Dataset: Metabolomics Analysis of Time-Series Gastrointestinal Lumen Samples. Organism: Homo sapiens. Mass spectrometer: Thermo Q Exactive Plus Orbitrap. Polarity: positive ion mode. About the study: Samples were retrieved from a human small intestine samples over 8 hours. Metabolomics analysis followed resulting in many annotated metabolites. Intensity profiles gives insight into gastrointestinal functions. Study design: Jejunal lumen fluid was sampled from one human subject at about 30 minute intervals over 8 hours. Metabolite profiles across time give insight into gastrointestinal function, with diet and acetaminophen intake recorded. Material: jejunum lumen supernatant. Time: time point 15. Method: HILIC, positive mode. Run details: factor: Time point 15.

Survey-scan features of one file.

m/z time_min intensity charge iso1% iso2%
247.166 5.35 1.2e6 1 14 -
114.092 5.35 9.2e5 - - -
529.295 5.35 6.0e5 1 38 -
461.375 5.35 3.7e5 - - -
438.299 5.35 3.4e5 - - -
331.166 5.35 2.9e5 - - -
466.317 5.35 2.6e5 - - -
433.343 5.35 2.4e5 - - -
105.104 5.36 1.2e6 - - -
379.296 5.36 7.3e5 - - -
135.102 5.36 5.5e5 - - -
162.113 5.36 4.8e5 - - -
186.077 5.36 4.1e5 - - -
434.329 5.36 4.0e5 - - -
642.423 5.36 2.9e5 - - -
214.102 5.36 1.1e6 - - -
214.109 5.36 2.3e5 - - -
208.134 5.37 4.0e5 - - -
514.321 5.39 1.4e6 1 28 -
478.300 5.39 1.1e6 1 25 -
531.348 5.39 9.6e5 1 35 -
496.311 5.39 6.4e5 1 27 -
559.379 5.39 3.2e5 - - -
434.318 5.39 2.4e5 - - -
233.150 5.40 4.0e5 - - -
589.304 5.40 3.6e5 1 37 -
288.193 5.40 1.5e6 1 11 -
485.262 5.40 4.5e5 1 23 -
692.450 5.40 3.6e5 1 53 -
509.360 5.40 3.3e5 - - -
481.328 5.41 8.8e5 1 33 -
92.037 5.41 4.4e5 - - -
702.409 5.41 3.4e5 1 33 -
434.203 5.41 2.4e5 - - -
74.097 5.42 1.6e6 1 6 -
253.094 5.42 7.4e5 - - -
152.107 5.42 6.8e5 - - -
298.152 5.42 3.3e5 - - -
525.355 5.43 3.5e5 1 31 -
464.302 5.43 2.9e5 1 39 -
402.286 5.44 1.8e6 1 22 -
506.349 5.44 1.6e6 1 37 5
568.341 5.44 1.3e6 1 37 -
551.407 5.44 1.2e6 1 38 -
214.106 5.44 5.0e5 - - -
488.338 5.44 2.7e5 - - -
528.331 5.44 2.6e5 - - -
544.341 5.44 2.5e6 1 32 -
395.292 5.44 1.6e6 1 21 -
472.305 5.44 6.5e5 1 34 -
400.270 5.44 3.9e5 1 26 -
546.357 5.45 1.7e6 1 36 -
88.112 5.45 1.4e6 - - -
385.344 5.45 5.6e5 1 22 -
524.373 5.45 4.4e5 - - -
528.301 5.46 3.2e5 - - -
293.187 5.46 2.7e5 - - -
267.135 5.47 2.8e5 - - -
158.154 5.47 2.7e5 - - -
113.164 5.48 1.7e6 - - -
542.325 5.48 5.0e5 1 22 -
137.071 5.48 4.7e5 - - -
492.318 5.48 4.2e5 1 21 -
208.097 5.48 2.9e5 - - -
499.375 5.48 2.6e5 - - -
204.103 5.48 2.4e5 - - -
383.328 5.48 1.6e6 1 26 -
510.357 5.48 1.5e6 1 30 -
234.136 5.49 8.1e5 - - -
214.150 5.49 4.9e5 - - -
152.071 5.49 3.3e5 - - -
393.276 5.49 2.5e5 - - -
384.151 5.50 3.3e5 - - -
237.088 5.50 2.4e5 - - -
499.304 5.51 3.2e5 - - -
546.367 5.51 6.4e5 - - -
544.241 5.51 2.9e5 - - -
214.144 5.52 3.5e5 - - -
116.322 5.52 3.4e5 - - -
133.101 5.52 3.3e5 - - -
279.233 5.52 2.9e5 - - -
93.070 5.52 2.8e5 - - -
201.164 5.52 2.5e5 - - -
264.135 5.52 2.4e5 - - -
558.359 5.53 1.9e6 1 30 -
129.330 5.53 1.8e6 - - -
116.069 5.53 1.6e6 1 17 -
91.054 5.53 1.4e6 - - -
129.334 5.53 1.2e6 - - -
116.071 5.53 1.0e6 - - -
105.070 5.53 9.5e5 - - -
568.341 5.53 9.3e5 1 36 -
126.022 5.53 8.7e5 - - -
120.571 5.53 7.4e5 - - -
120.574 5.53 4.9e5 - - -
116.319 5.53 4.3e5 - - -
521.335 5.53 4.2e5 - - -
115.055 5.53 3.9e5 - - -
129.584 5.53 3.4e5 - - -
79.054 5.53 3.3e5 - - -
131.086 5.53 3.2e5 - - -
145.102 5.53 3.1e5 - - -
107.086 5.53 3.1e5 - - -
339.269 5.53 2.9e5 - - -
129.070 5.53 2.4e5 - - -
503.304 5.54 1.7e6 1 19 -
125.074 5.54 1.5e6 - - -
125.077 5.54 8.9e5 - - -
119.086 5.54 6.2e5 - - -
499.322 5.54 4.8e5 - - -
129.581 5.54 4.7e5 - - -
125.325 5.54 3.9e5 - - -
125.327 5.54 2.8e5 - - -
105.045 5.54 2.5e5 - - -
120.822 5.54 2.4e5 - - -
494.325 5.55 7.2e5 - - -
359.328 5.55 2.8e5 - - -
142.004 5.55 2.4e5 - - -
498.290 5.56 1.1e6 1 38 -
515.316 5.56 7.1e5 1 30 -
400.282 5.56 6.4e5 - - -
547.360 5.56 5.8e5 - - -
597.357 5.56 5.0e5 - - -
378.240 5.56 4.7e5 - - -
131.091 5.56 3.5e5 - - -
462.269 5.56 3.3e5 - - -
741.278 5.56 2.0e6 1 42 15
480.279 5.56 4.1e5 - - -
312.130 5.57 3.9e5 - - -
206.082 5.57 3.3e5 - - -
74.097 5.58 1.6e6 - - -
448.307 5.58 1.4e6 1 31 -
430.296 5.58 8.8e5 - - -
542.325 5.58 2.8e5 - - -
114.066 5.58 2.7e5 - - -
127.587 5.59 3.3e5 - - -
416.302 5.59 8.2e5 1 25 -
195.113 5.59 4.2e5 1 21 -
468.309 5.59 2.5e5 - - -
174.149 5.60 1.5e6 1 10 -
573.358 5.60 6.7e5 1 36 -
233.150 5.60 5.8e5 - - -
508.341 5.60 4.9e5 - - -
381.312 5.60 4.7e5 - - -
214.147 5.61 6.5e5 1 7 -
124.087 5.61 4.9e5 - - -
492.317 5.61 2.9e5 1 34 -
124.083 5.62 2.0e6 - - -
554.394 5.62 1.7e6 1 29 -
124.086 5.62 1.2e6 - - -
402.286 5.62 8.7e5 1 21 -
124.334 5.62 4.9e5 - - -
184.074 5.62 3.0e5 - - -
540.379 5.62 2.8e5 - - -
124.336 5.62 2.8e5 - - -
182.118 5.62 2.6e5 - - -
518.324 5.63 1.9e6 - - -
194.118 5.63 1.9e6 - - -
503.316 5.63 6.0e5 - - -
480.310 5.63 4.7e5 - - -
214.109 5.63 2.9e5 - - -
795.287 5.63 2.5e5 - - -
247.118 5.63 1.7e6 1 10 -
74.097 5.63 1.6e6 - - -
746.398 5.63 1.2e6 1 43 -
436.198 5.63 4.6e5 1 27 -
457.339 5.63 3.5e5 - - -
403.329 5.63 3.1e5 - - -
103.956 5.63 2.4e5 - - -
88.112 5.64 1.0e6 - - -
515.316 5.64 4.3e5 - - -
713.283 5.64 2.9e5 1 37 -
482.325 5.65 2.4e6 1 27 -
68.130 5.65 3.9e5 - - -
63.930 5.65 3.5e5 - - -
603.406 5.66 2.3e6 1 37 9
63.929 5.66 8.3e5 - - -
66.116 5.66 6.2e5 - - -
250.112 5.66 4.5e5 - - -
578.373 5.66 3.9e5 - - -
648.464 5.66 3.7e5 1 36 -
616.401 5.66 3.5e5 - - -
143.841 5.66 2.8e5 - - -
602.385 5.66 2.5e5 - - -
526.266 5.66 2.2e6 1 35 7
306.280 5.66 9.4e5 1 22 -
169.258 5.66 7.0e5 - - -
523.352 5.66 5.9e5 1 23 -
482.361 5.66 4.6e5 1 25 -
580.329 5.66 4.1e5 1 32 -
164.038 5.66 3.1e5 - - -
463.234 5.66 3.0e5 - - -
274.177 5.66 2.7e5 - - -
84.126 5.67 3.8e5 - - -
481.311 5.67 2.9e5 - - -
326.039 5.67 2.8e5 - - -
201.103 5.68 1.7e6 1 13 -
199.083 5.68 1.2e6 1 9 -
181.073 5.68 5.1e5 - - -
295.169 5.68 4.5e5 - - -
